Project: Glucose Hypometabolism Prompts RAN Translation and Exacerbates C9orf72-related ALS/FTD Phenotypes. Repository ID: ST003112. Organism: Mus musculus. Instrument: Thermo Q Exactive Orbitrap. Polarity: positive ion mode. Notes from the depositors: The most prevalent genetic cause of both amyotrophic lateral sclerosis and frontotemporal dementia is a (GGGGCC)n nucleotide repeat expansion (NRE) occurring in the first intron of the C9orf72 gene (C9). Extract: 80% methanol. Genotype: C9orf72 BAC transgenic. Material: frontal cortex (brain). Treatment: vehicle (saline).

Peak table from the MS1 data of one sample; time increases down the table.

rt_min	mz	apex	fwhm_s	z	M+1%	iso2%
5.26	268.154	1.4e5	17	-	-	-
5.26	481.185	8.2e4	19	-	-	-
5.26	127.086	6.8e4	29	-	-	-
5.26	168.945	6.1e4	21	-	-	-
5.26	164.091	5.2e4	5	-	-	-
5.28	268.071	2.2e5	14	-	-	-
5.28	172.115	1.2e5	17	-	-	-
5.28	407.096	9.8e4	23	-	-	-
5.28	448.072	6.2e4	19	-	-	-
5.28	145.133	5.9e4	11	-	-	-
5.28	310.132	5.8e4	7	-	-	-
5.30	268.131	2.3e5	19	-	-	-
5.30	136.055	1.9e5	15	-	-	-
5.30	258.108	8.0e4	11	-	-	-
5.30	257.112	7.6e4	11	-	-	-
5.30	138.068	3.9e4	8	-	-	-
5.30	170.092	2.1e4	11	-	-	-
5.32	130.086	1.9e5	8	-	-	-
5.32	461.179	7.9e4	10	-	-	-
5.32	388.052	2.7e4	7	-	-	-
5.34	347.148	2.7e5	9	-	-	-
5.34	136.068	1.9e5	6	-	-	-
5.34	136.111	1.8e5	22	-	-	-
5.34	268.143	7.2e4	7	-	-	-
5.34	125.090	5.0e4	83	-	-	-
5.34	400.242	5.0e4	16	-	-	-
5.34	156.076	4.2e4	7	-	-	-
5.34	373.078	3.5e4	6	-	-	-
5.34	169.133	3.3e4	48	-	-	-
5.34	186.168	1.6e4	10	-	-	-
5.36	276.179	1.2e5	14	-	-	-
5.36	201.087	2.9e4	11	-	-	-
5.38	371.079	7.2e4	16	-	-	-
5.38	164.143	6.3e4	93	-	-	-
5.38	494.016	6.2e4	7	-	-	-
5.38	132.076	3.4e4	18	-	-	-
5.38	233.148	2.9e4	10	-	-	-
5.38	685.200	2.8e4	14	-	-	-
5.40	144.927	6.6e4	41	-	-	-
5.40	210.087	5.1e4	18	-	-	-
5.40	129.102	4.9e4	18	-	-	-
5.40	158.043	3.0e4	10	-	-	-
5.40	147.055	3.0e4	6	-	-	-
5.40	106.065	2.6e4	18	-	-	-
5.40	209.137	2.6e4	10	-	-	-
5.40	70.065	2.3e4	5	-	-	-
5.42	266.195	1.1e5	15	-	-	-
5.42	270.154	4.7e4	13	-	-	-
5.42	188.127	4.2e4	22	-	-	-
5.42	253.127	3.2e4	13	-	-	-
5.42	224.185	3.1e4	11	-	-	-
5.42	232.169	3.0e4	18	-	-	-
5.42	239.009	2.5e4	9	-	-	-
5.42	190.097	2.2e4	10	-	-	-
5.42	420.330	2.2e4	13	-	-	-
5.42	163.086	2.0e4	13	-	-	-
5.42	141.110	2.0e4	30	-	-	-
5.42	107.966	1.8e4	9	-	-	-
5.44	381.161	1.2e5	9	-	-	-
5.44	186.123	1.2e5	110	-	-	-
5.44	140.070	2.2e4	12	-	-	-
5.44	184.107	1.9e4	8	-	-	-
5.44	174.185	1.7e4	12	-	-	-
5.44	186.995	1.6e4	26	-	-	-
5.44	199.107	1.5e4	26	-	-	-
5.47	196.096	2.4e5	14	1	13	-
5.47	249.120	2.1e5	9	1	9	-
5.47	212.148	4.4e4	53	-	-	-
5.47	254.174	4.3e4	35	-	-	-
5.47	211.126	3.2e4	35	-	-	-
5.47	316.079	2.9e4	17	-	-	-
5.47	537.163	2.6e4	19	-	-	-
5.49	130.086	2.7e5	10	-	-	-
5.49	274.163	5.2e4	12	-	-	-
5.49	83.057	3.1e4	14	-	-	-
5.49	208.127	3.1e4	58	-	-	-
5.49	230.211	2.0e4	18	-	-	-
5.49	195.087	1.9e4	31	-	-	-
5.49	127.061	1.8e4	10	-	-	-
5.49	220.970	1.6e4	9	-	-	-
5.49	192.101	1.6e4	18	-	-	-
5.51	134.096	2.5e4	36	-	-	-
5.51	271.165	1.7e4	22	-	-	-
5.53	165.136	2.8e4	13	-	-	-
5.53	152.081	2.8e4	16	-	-	-
5.53	206.027	2.6e4	12	-	-	-
5.53	179.994	2.5e4	21	-	-	-
5.53	198.127	2.5e4	19	-	-	-
5.53	250.179	1.8e4	8	-	-	-
5.53	355.170	1.7e4	8	-	-	-
5.53	253.117	1.5e4	9	-	-	-
5.55	115.086	1.1e5	19	-	-	-
5.55	136.021	5.6e4	81	-	-	-
5.55	170.117	4.5e4	19	-	-	-
5.55	133.063	2.8e4	18	-	-	-
5.55	132.055	2.3e4	25	-	-	-
5.55	240.032	1.9e4	12	-	-	-
5.55	148.086	1.9e4	39	-	-	-
5.55	145.985	1.8e4	12	-	-	-
5.57	270.169	2.3e5	14	1	16	-
5.57	210.133	8.4e4	17	-	-	-
5.57	122.060	3.9e4	83	-	-	-
5.57	159.099	2.9e4	14	-	-	-
5.57	199.056	2.4e4	9	-	-	-
5.57	294.036	2.1e4	12	-	-	-
5.57	612.179	1.8e4	18	-	-	-
5.60	155.092	2.0e5	14	-	-	-
5.60	178.122	1.9e5	24	-	-	-
5.60	199.122	5.8e4	26	-	-	-
5.60	123.091	5.8e4	19	-	-	-
5.60	179.063	5.4e4	81	-	-	-
5.60	146.110	4.2e4	7	-	-	-
5.60	289.046	4.2e4	10	-	-	-
5.60	684.199	3.4e4	31	-	-	-
5.60	440.069	3.0e4	8	-	-	-
5.60	118.065	2.3e4	32	-	-	-
5.60	219.012	2.3e4	12	-	-	-
5.60	225.195	1.9e4	27	-	-	-
5.60	203.125	1.6e4	16	-	-	-
5.62	249.106	2.7e5	10	-	-	-
5.62	170.096	2.4e5	27	-	-	-
5.62	86.071	1.1e5	13	-	-	-
5.62	186.091	7.5e4	21	-	-	-
5.62	158.029	5.6e4	12	-	-	-
5.62	217.014	5.4e4	13	-	-	-
5.62	271.091	3.2e4	20	-	-	-
5.62	244.931	3.0e4	27	-	-	-
5.62	203.138	2.8e4	17	-	-	-
5.62	231.144	2.4e4	21	-	-	-
5.64	177.074	2.2e5	14	-	-	-
5.64	152.022	2.1e5	14	-	-	-
5.64	148.042	8.7e4	12	-	-	-
5.64	137.070	5.8e4	42	-	-	-
5.64	253.060	3.4e4	12	-	-	-
5.64	242.011	2.0e4	12	-	-	-
5.64	360.153	2.0e4	9	-	-	-
5.64	142.049	1.9e4	38	-	-	-
5.66	114.076	4.9e4	14	-	-	-
5.66	173.116	3.6e4	20	-	-	-
5.66	179.125	2.6e4	13	-	-	-
5.66	153.102	2.5e4	64	-	-	-
5.66	147.114	2.5e4	10	-	-	-
5.66	218.050	2.2e4	16	-	-	-
5.68	166.072	1.2e5	20	-	-	-
5.68	322.909	3.8e4	17	-	-	-
5.68	135.055	3.4e4	64	-	-	-
5.68	171.099	3.2e4	12	-	-	-
5.68	216.160	2.9e4	39	-	-	-
5.68	538.161	1.8e4	24	-	-	-
5.68	173.164	1.7e4	17	-	-	-
5.68	176.037	1.6e4	8	-	-	-
5.71	146.112	5.0e4	7	-	-	-
5.71	146.123	4.5e4	13	-	-	-
5.71	262.980	4.3e4	26	-	-	-
5.71	175.143	4.1e4	14	-	-	-
5.71	279.130	3.8e4	10	-	-	-
5.71	87.044	3.8e4	24	-	-	-
5.71	247.003	2.4e4	22	-	-	-
5.71	122.547	2.3e4	9	-	-	-
5.71	189.138	1.8e4	16	-	-	-
5.71	218.117	1.8e4	5	-	-	-
5.73	130.122	1.9e5	18	-	-	-
5.73	163.123	3.9e4	29	-	-	-
5.73	377.227	2.2e4	39	-	-	-
5.73	158.190	1.9e4	61	-	-	-
5.73	354.283	1.8e4	29	-	-	-
5.73	93.044	1.7e4	24	-	-	-
5.73	231.123	1.6e4	21	-	-	-
5.73	685.200	1.6e4	33	-	-	-
5.75	218.124	2.6e4	10	-	-	-
5.77	150.091	2.6e5	18	-	-	-
5.79	126.091	5.4e4	52	-	-	-
5.79	159.091	2.3e4	17	-	-	-
5.79	159.065	2.1e4	13	-	-	-
5.79	198.112	1.9e4	14	-	-	-
5.79	213.112	1.8e4	44	-	-	-
5.82	208.096	6.3e4	17	-	-	-
5.82	162.008	2.8e4	40	-	-	-
5.82	200.106	2.8e4	26	-	-	-
5.82	311.145	2.7e4	13	-	-	-
5.82	470.990	2.6e4	16	-	-	-
5.82	168.112	2.3e4	38	-	-	-
5.82	163.139	2.2e4	16	-	-	-
5.82	188.106	2.2e4	17	-	-	-
5.82	129.146	1.9e4	29	-	-	-
5.82	284.170	1.9e4	29	-	-	-
5.82	215.117	1.8e4	20	-	-	-
5.82	371.042	1.7e4	12	-	-	-
5.82	121.075	1.6e4	18	-	-	-
5.84	311.021	4.2e4	21	-	-	-
5.84	366.151	4.0e4	9	-	-	-
5.84	112.039	2.4e4	52	-	-	-
5.84	187.107	2.1e4	27	-	-	-
5.84	154.122	2.0e4	40	-	-	-
5.84	206.139	1.6e4	22	-	-	-
5.84	108.044	1.6e4	17	-	-	-
5.86	216.170	1.1e5	13	1	16	-
5.86	134.081	9.0e4	12	-	-	-
5.86	325.153	9.0e4	12	-	-	-
5.86	148.111	7.3e4	26	-	-	-
